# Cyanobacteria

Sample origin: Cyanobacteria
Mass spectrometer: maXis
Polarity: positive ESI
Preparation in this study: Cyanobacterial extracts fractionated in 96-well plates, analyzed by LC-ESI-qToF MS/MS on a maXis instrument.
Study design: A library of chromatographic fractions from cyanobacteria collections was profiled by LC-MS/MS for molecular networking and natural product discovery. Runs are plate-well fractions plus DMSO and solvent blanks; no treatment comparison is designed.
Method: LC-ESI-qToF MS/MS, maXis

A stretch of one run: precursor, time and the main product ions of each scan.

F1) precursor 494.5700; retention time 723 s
# m/z | intensidad
143.1355 | 0.8
158.9648 | 1.6
184.8855 | 1.0
188.0982 | 1.1
226.9504 | 5.3
233.7569 | 0.7
242.2447 | 0.9
242.2838 | 0.9
260.7778 | 0.9
270.3123 | 1.6
271.3141 | 0.9
301.1729 | 0.8
326.8718 | 0.8
382.2617 | 0.8
394.6572 | 0.8
396.1492 | 0.7
400.1842 | 0.8
412.4845 | 0.9
431.3379 | 0.9
437.2358 | 0.7
477.2703 | 0.7
478.1620 | 0.7
483.8191 | 0.8
486.9982 | 0.7
489.4213 | 0.7
491.5568 | 0.8
492.5171 | 1.3
494.5648 | 100.0

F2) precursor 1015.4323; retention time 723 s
# m/z | intensidad
148.9268 | 13.5
176.0310 | 6.3
226.9508 | 10.1
237.1621 | 6.8
275.2005 | 7.9
318.9536 | 6.5
345.0250 | 9.5
350.2126 | 7.8
353.1911 | 8.2
355.2769 | 10.6
571.4192 | 6.4
595.2025 | 8.2
641.2520 | 6.8
811.4572 | 100.0
811.5896 | 6.5
812.4669 | 51.2
813.4609 | 14.0
833.4453 | 8.3
833.5487 | 6.4
879.4398 | 9.8
879.5855 | 6.5
947.4388 | 8.5
961.1826 | 9.5
1012.6556 | 6.7
1012.7582 | 7.8
1012.8709 | 7.9
1013.7734 | 14.3
1015.4261 | 36.6

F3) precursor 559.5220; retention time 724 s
# m/z | intensidad
90.9762 | 12.5
149.1359 | 8.7
216.9190 | 5.8
219.0871 | 5.5
226.9526 | 10.4
238.2547 | 6.8
278.2466 | 7.0
287.1613 | 6.8
294.9367 | 7.5
296.3398 | 6.7
299.2041 | 6.8
353.8999 | 5.5
363.9371 | 6.0
391.3667 | 7.1
405.2168 | 6.0
416.2039 | 6.8
425.1396 | 6.7
425.8950 | 5.8
430.9031 | 6.4
491.2726 | 6.0
492.8841 | 7.4
501.3554 | 6.7
515.9118 | 5.9
519.3714 | 6.3
526.8185 | 5.8
556.4748 | 10.2
557.3602 | 5.9
559.5171 | 100.0

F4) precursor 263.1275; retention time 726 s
# m/z | intensidad
123.0876 | 6.7
130.9852 | 6.0
133.8826 | 5.6
137.1331 | 4.8
173.1206 | 4.5
189.1102 | 5.8
205.0500 | 5.6
207.1988 | 5.3
219.8544 | 5.7
222.1534 | 6.3
232.1356 | 8.1
252.8657 | 4.5
261.0270 | 4.9
261.1315 | 18.4
263.1257 | 100.0

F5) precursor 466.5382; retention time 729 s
# m/z | intensidad
160.1127 | 1.8
191.9226 | 2.0
214.2533 | 1.1
231.9287 | 1.3
242.2919 | 1.8
259.9044 | 1.4
264.9665 | 1.6
270.3194 | 1.3
279.2169 | 1.6
287.9949 | 1.7
307.6807 | 1.4
323.2155 | 1.7
364.9401 | 1.6
397.2276 | 1.1
400.2043 | 1.3
406.2150 | 1.2
406.7125 | 1.3
410.6798 | 1.3
430.9000 | 1.4
438.9607 | 1.5
450.4625 | 2.3
451.4575 | 1.3
463.2652 | 1.2
463.8694 | 1.3
464.2461 | 1.3
464.3668 | 1.2
464.5298 | 1.1
466.5341 | 100.0

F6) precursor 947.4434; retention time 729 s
# m/z | intensidad
147.0410 | 7.7
158.9689 | 6.3
200.9461 | 7.1
232.9502 | 8.1
234.9453 | 5.6
265.1544 | 6.2
268.9631 | 6.1
270.9845 | 6.1
285.2453 | 6.4
419.3239 | 5.7
520.3560 | 5.9
581.8670 | 6.0
583.2476 | 14.1
584.2796 | 6.0
811.4609 | 100.0
812.4651 | 54.6
813.4618 | 14.0
814.4697 | 7.6
839.6339 | 6.5
864.2705 | 6.3
879.4454 | 27.4
881.4556 | 6.4
901.4321 | 16.3
902.4383 | 6.2
903.4331 | 5.7
943.7241 | 5.7
945.7324 | 7.2
947.4355 | 51.9

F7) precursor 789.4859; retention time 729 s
# m/z | intensidad
122.0933 | 9.8
130.1560 | 9.8
134.1033 | 9.4
158.9814 | 11.7
166.1268 | 10.0
174.9396 | 10.4
175.9545 | 10.2
226.9548 | 17.0
243.9440 | 20.7
325.2314 | 13.1
326.2502 | 13.1
332.1648 | 11.7
353.2038 | 9.6
353.2665 | 26.4
430.9184 | 9.8
447.3486 | 9.2
488.3096 | 10.7
489.2102 | 9.2
492.0051 | 10.4
563.4645 | 86.9
564.2059 | 9.2
564.4633 | 16.6
565.4781 | 10.4
566.9108 | 9.8
574.4016 | 10.2
786.7415 | 13.3
787.4718 | 13.7
789.4792 | 100.0

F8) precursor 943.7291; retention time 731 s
# m/z | intensidad
158.9614 | 14.5
200.9602 | 8.2
202.9826 | 8.8
216.9125 | 8.1
277.1024 | 7.6
283.9057 | 8.7
305.2174 | 7.9
420.8211 | 9.7
430.9171 | 9.1
511.1670 | 8.1
555.2494 | 8.1
566.8913 | 7.9
583.2510 | 16.0
618.2482 | 8.1
666.2632 | 9.3
667.8310 | 9.4
671.5497 | 8.5
811.4553 | 100.0
812.4642 | 47.3
812.7766 | 7.8
813.4645 | 20.1
879.4475 | 15.3
880.4443 | 10.9
901.4324 | 25.3
939.6128 | 8.8
939.6772 | 7.8
940.6155 | 10.2
941.7055 | 8.8

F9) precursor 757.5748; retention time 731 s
# m/z | intensidad
121.1035 | 9.7
223.1001 | 12.6
226.9525 | 9.5
254.0817 | 10.3
299.1938 | 10.5
320.1706 | 10.9
321.1543 | 10.1
321.1783 | 9.9
370.2558 | 12.2
404.2796 | 21.7
420.8926 | 10.7
452.3975 | 9.7
483.3198 | 13.0
498.9074 | 10.3
501.3301 | 100.0
501.4250 | 12.4
502.3344 | 46.9
503.3330 | 28.1
540.3902 | 12.0
547.3732 | 9.9
618.4186 | 18.0
624.8797 | 10.7
664.4562 | 9.7
714.7961 | 10.3
754.5074 | 12.2
755.4214 | 12.4
755.5772 | 11.2
757.5644 | 47.9

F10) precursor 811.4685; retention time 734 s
# m/z | intensidad
146.1164 | 7.2
147.1193 | 1.0
148.0952 | 2.2
158.9692 | 1.2
225.0668 | 0.9
265.1938 | 0.9
270.9866 | 3.4
271.9848 | 0.9
272.9079 | 0.9
273.1762 | 2.2
301.2086 | 1.8
329.0259 | 3.0
362.9187 | 1.7
555.2208 | 15.7
556.2207 | 4.8
557.2280 | 1.8
558.4917 | 1.1
583.2534 | 18.9
583.3255 | 1.0
584.2576 | 3.9
585.2509 | 2.1
624.2595 | 0.9
639.4252 | 1.0
808.7478 | 1.3
809.4305 | 1.8
809.5234 | 1.3
809.6157 | 1.1
811.4626 | 100.0

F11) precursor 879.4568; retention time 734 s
# m/z | intensidad
189.1263 | 4.1
218.1840 | 4.3
270.9944 | 4.0
283.2684 | 4.2
329.0291 | 4.2
345.0240 | 7.1
409.2499 | 4.1
431.9343 | 4.5
445.2471 | 3.7
554.2150 | 3.9
555.2224 | 17.7
555.9175 | 3.8
556.2234 | 9.4
556.8702 | 3.9
583.2495 | 8.7
584.2575 | 4.2
585.2450 | 3.8
611.4486 | 4.7
614.3656 | 4.3
679.0089 | 4.6
811.4614 | 100.0
812.4656 | 52.5
812.6047 | 3.8
813.4664 | 30.6
814.4662 | 7.1
877.4307 | 4.8
877.5808 | 3.7
879.4490 | 61.3

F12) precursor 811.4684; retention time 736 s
# m/z | intensidad
146.1168 | 8.2
147.0942 | 1.3
226.9535 | 1.3
228.0717 | 1.4
270.9869 | 3.2
273.1787 | 1.5
301.2113 | 2.7
329.0337 | 2.8
330.0316 | 1.4
362.9285 | 1.2
420.8709 | 1.3
459.2852 | 1.3
466.5319 | 1.6
489.3037 | 1.9
540.8848 | 1.2
555.2203 | 11.9
556.2249 | 3.4
557.2166 | 2.2
557.2612 | 1.4
583.2548 | 22.2
584.2591 | 7.2
585.2554 | 4.2
686.4561 | 1.3
743.3539 | 1.2
807.5596 | 2.0
808.7139 | 1.4
809.5452 | 3.6
811.4621 | 100.0

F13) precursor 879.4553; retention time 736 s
# m/z | intensidad
148.9238 | 5.2
183.1096 | 5.3
211.2057 | 4.5
217.0998 | 4.8
226.9494 | 6.2
365.1652 | 4.6
403.3168 | 4.5
405.3458 | 4.6
439.5039 | 4.9
451.3238 | 5.8
555.2223 | 6.7
556.2415 | 6.5
583.2504 | 19.9
585.2187 | 4.4
648.4609 | 4.8
807.9725 | 4.4
811.4625 | 100.0
811.6257 | 4.9
812.4645 | 66.6
813.4635 | 13.3
813.6852 | 5.6
815.4576 | 4.6
835.2929 | 5.4
845.4012 | 4.8
862.7167 | 4.7
875.3193 | 5.1
875.6977 | 7.6
879.4476 | 67.1

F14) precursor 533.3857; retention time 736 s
# m/z | intensidad
109.1010 | 5.0
155.1009 | 4.6
196.1091 | 4.6
203.0738 | 4.5
210.0243 | 4.3
226.9540 | 19.0
228.9562 | 5.0
230.9875 | 6.4
252.0843 | 4.4
266.2811 | 4.9
282.3189 | 4.4
362.9323 | 5.0
363.9302 | 4.2
369.2308 | 4.1
429.2747 | 4.8
430.8927 | 4.5
431.4299 | 5.4
450.9348 | 4.4
459.3804 | 4.2
465.7799 | 5.6
466.2268 | 6.8
471.3764 | 5.2
487.2806 | 4.5
487.3245 | 4.4
489.8365 | 5.5
530.3834 | 4.6
531.4145 | 6.5
533.3829 | 100.0

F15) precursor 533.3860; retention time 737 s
# m/z | intensidad
203.0794 | 4.8
223.1302 | 3.9
226.9518 | 20.6
262.2526 | 5.9
264.9282 | 3.6
294.9475 | 5.2
309.1984 | 3.6
326.3331 | 3.5
344.8866 | 5.8
352.1729 | 3.5
362.9284 | 7.3
362.9589 | 5.7
375.2326 | 5.5
430.9150 | 7.5
451.7932 | 3.7
453.7880 | 3.6
465.2131 | 4.1
495.3611 | 3.9
514.4357 | 4.6
516.4736 | 3.9
530.5306 | 13.8
531.3179 | 5.6
531.3948 | 6.7
531.4409 | 7.9
531.4757 | 5.1
531.5252 | 10.6
531.8199 | 5.0
533.3817 | 100.0

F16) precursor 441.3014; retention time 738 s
# m/z | intensidad
140.1441 | 12.0
170.9978 | 8.6
218.9136 | 9.0
284.0603 | 8.4
285.1919 | 12.4
286.3123 | 13.2
326.8867 | 8.4
357.1238 | 11.6
372.1620 | 8.2
373.1686 | 9.2
375.3286 | 7.8
381.2124 | 10.1
406.2155 | 12.2
438.4568 | 8.2
438.5083 | 22.3
439.2198 | 8.0
439.4934 | 8.2
441.2960 | 100.0

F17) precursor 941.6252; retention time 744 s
# m/z | intensidad
226.9518 | 18.3
239.2325 | 3.1
277.1780 | 5.0
362.9322 | 5.4
430.9101 | 6.7
497.3092 | 5.7
498.9028 | 4.2
566.8901 | 3.8
571.2148 | 3.8
583.2427 | 3.4
629.2358 | 4.2
634.8702 | 3.6
644.0928 | 3.3
659.3586 | 13.1
660.3558 | 6.5
665.2590 | 3.4
666.2185 | 6.4
685.3735 | 8.6
686.3996 | 4.4
702.8591 | 3.2
780.5588 | 3.6
811.4595 | 13.2
812.4662 | 4.6
879.4487 | 5.1
901.4398 | 4.1
939.6135 | 3.4
939.6746 | 5.2
941.6172 | 100.0

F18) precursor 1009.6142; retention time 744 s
# m/z | intensidad
158.9634 | 19.9
163.0703 | 10.7
226.9493 | 25.0
286.0728 | 10.7
294.9345 | 24.8
298.1824 | 10.7
319.2167 | 11.2
362.9250 | 14.1
363.9327 | 12.3
391.2564 | 12.1
421.1297 | 11.6
430.9179 | 21.2
466.5365 | 17.9
467.5244 | 12.1
494.5689 | 11.4
634.9098 | 11.8
659.3532 | 16.5
662.3695 | 11.2
804.8113 | 12.5
811.4543 | 32.2
882.6224 | 10.7
895.7026 | 11.6
941.6175 | 100.0
942.6171 | 71.4
943.6250 | 44.4
944.6145 | 19.9
969.3885 | 11.4
1006.5595 | 10.9

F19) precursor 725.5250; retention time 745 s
# m/z | intensidad
129.0535 | 5.7
158.9622 | 4.5
201.0730 | 3.9
212.2072 | 4.2
226.9480 | 6.5
240.2402 | 4.5
243.0836 | 5.0
264.2639 | 4.0
293.2266 | 4.9
311.2554 | 4.2
314.2825 | 3.9
320.8795 | 4.4
334.2429 | 4.2
354.1057 | 3.9
388.8546 | 7.3
430.9303 | 4.0
444.3144 | 5.7
469.2715 | 11.4
470.2741 | 7.1
497.3195 | 6.2
672.5505 | 4.5
682.7831 | 4.4
685.4350 | 100.0
686.4373 | 44.2
687.4420 | 13.3
695.4373 | 4.3
723.4845 | 7.4
725.5159 | 48.2

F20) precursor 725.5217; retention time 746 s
# m/z | intensidad
118.0566 | 5.7
180.0867 | 6.0
211.2084 | 5.5
218.9195 | 5.7
226.9511 | 12.8
239.2361 | 7.5
275.2471 | 7.1
287.1379 | 5.5
317.1970 | 6.5
319.3629 | 7.3
388.8473 | 6.5
456.8410 | 5.4
469.2785 | 26.0
471.2859 | 5.7
497.3075 | 23.1
498.3087 | 5.7
511.8247 | 6.1
641.5201 | 6.0
659.5049 | 9.9
684.4805 | 6.0
685.4337 | 100.0
686.4343 | 44.1
687.4450 | 14.7
721.4810 | 8.4
721.8219 | 5.8
722.4978 | 9.5
722.5546 | 6.4
725.5162 | 83.0

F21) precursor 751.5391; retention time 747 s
# m/z | intensidad
109.0281 | 11.6
127.0424 | 12.6
226.9577 | 9.9
327.0691 | 19.5
414.8533 | 9.5
445.9274 | 11.2
466.5327 | 9.9
469.2758 | 24.3
470.2704 | 13.4
494.5693 | 10.5
495.3134 | 10.1
497.3150 | 15.0
501.3203 | 16.2
523.3331 | 10.5
612.8911 | 9.5
675.3726 | 11.0
679.5531 | 10.1
684.9702 | 10.7
685.4343 | 12.0
709.3788 | 34.7
710.3814 | 25.2
711.3884 | 21.9
711.4537 | 9.7
712.3860 | 24.5
748.8658 | 13.0
749.4194 | 10.8
749.4987 | 17.6
751.5317 | 100.0

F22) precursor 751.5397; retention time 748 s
# m/z | intensidad
169.1991 | 4.2
211.2113 | 4.8
211.2344 | 4.1
247.1315 | 4.9
265.2538 | 4.1
285.2425 | 5.4
319.1567 | 4.5
353.0807 | 4.0
362.9246 | 5.8
425.1523 | 4.7
447.2901 | 4.6
469.2754 | 18.9
470.2811 | 4.3
495.2939 | 4.7
497.2915 | 5.5
498.3145 | 6.8
499.3124 | 4.1
523.3253 | 6.0
524.3237 | 6.3
709.3785 | 18.0
710.3775 | 5.6
711.3860 | 10.1
712.3913 | 5.5
713.3885 | 6.4
747.8425 | 6.7
749.4174 | 4.2
749.5052 | 6.6
751.5309 | 100.0

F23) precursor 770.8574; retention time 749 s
# m/z | intensidad
150.9547 | 9.9
158.9641 | 39.9
226.9508 | 100.0
227.9572 | 14.4
261.1544 | 10.7
262.2556 | 8.7
294.9404 | 8.2
294.9780 | 7.7
362.9292 | 43.6
370.2637 | 10.5
381.1891 | 8.7
405.0609 | 12.2
430.9101 | 31.5
468.3646 | 7.7
494.5518 | 9.0
497.2998 | 8.5
498.8994 | 42.7
513.3793 | 7.7
566.8936 | 30.4
567.9013 | 8.2
608.8721 | 8.7
634.8774 | 16.2
635.4299 | 10.4
636.8792 | 7.7
637.4032 | 8.3
704.4686 | 7.7
768.7403 | 14.4
770.8676 | 7.8

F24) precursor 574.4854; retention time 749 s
# m/z | intensidad
158.9641 | 9.6
226.9547 | 8.8
235.9105 | 6.3
242.9288 | 7.8
253.1596 | 7.8
270.9745 | 6.3
299.9691 | 7.3
301.2183 | 6.5
318.8616 | 8.8
328.3204 | 7.6
441.9352 | 7.0
475.4986 | 11.1
507.1345 | 8.1
528.8035 | 6.8
549.2964 | 7.2
554.8848 | 7.8
571.2869 | 6.0
571.4343 | 7.3
572.1625 | 6.0
572.5339 | 7.8
574.4807 | 100.0

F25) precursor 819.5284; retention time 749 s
# m/z | intensidad
146.0483 | 11.4
158.9639 | 16.8
271.2334 | 14.2
299.0736 | 10.3
320.8657 | 13.3
323.0477 | 11.6
325.0864 | 10.5
327.2178 | 12.7
362.9239 | 10.1
378.2222 | 12.5
406.3237 | 10.3
434.8800 | 11.2
495.2957 | 16.8
497.3072 | 11.6
510.7806 | 11.4
523.3244 | 21.0
558.4678 | 11.2
566.8826 | 14.0
685.6786 | 14.2
751.5310 | 100.0
752.5338 | 51.9
753.5400 | 14.2
754.5486 | 10.9
773.5012 | 14.2
776.4069 | 10.3
815.7211 | 12.9
817.5135 | 30.2
817.6503 | 23.0

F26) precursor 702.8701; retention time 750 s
# m/z | intensidad
133.0294 | 9.4
155.0414 | 8.3
158.9649 | 28.2
216.9071 | 8.3
226.9516 | 100.0
227.9531 | 11.6
252.8749 | 8.2
253.8760 | 7.5
294.9330 | 13.2
362.9297 | 39.7
400.4081 | 7.4
430.9119 | 92.6
431.9277 | 9.6
492.4251 | 7.7
498.9001 | 21.4
564.8124 | 9.7
566.8882 | 18.5
612.5369 | 8.2
614.4600 | 8.2
616.4444 | 9.9
634.8888 | 9.4
646.9564 | 8.8
667.3592 | 8.8
699.4891 | 31.2
699.5659 | 7.5
699.6387 | 11.6
700.4875 | 12.1
702.8643 | 7.8

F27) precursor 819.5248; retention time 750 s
# m/z | intensidad
101.0218 | 9.6
147.1210 | 8.2
200.9521 | 8.1
226.9506 | 24.2
284.1411 | 8.1
299.0635 | 16.1
300.0797 | 8.1
304.2035 | 9.1
362.9237 | 15.2
363.9340 | 8.4
464.8997 | 8.6
466.5431 | 19.6
469.2758 | 20.7
470.2821 | 10.3
495.2975 | 14.7
496.2932 | 8.8
523.3224 | 8.8
550.7859 | 9.3
585.2607 | 10.3
591.4988 | 15.1
652.7963 | 8.2
734.0119 | 8.6
751.5325 | 100.0
752.5375 | 38.7
753.5346 | 12.1
774.5564 | 9.5
779.4552 | 9.5
817.5215 | 9.8
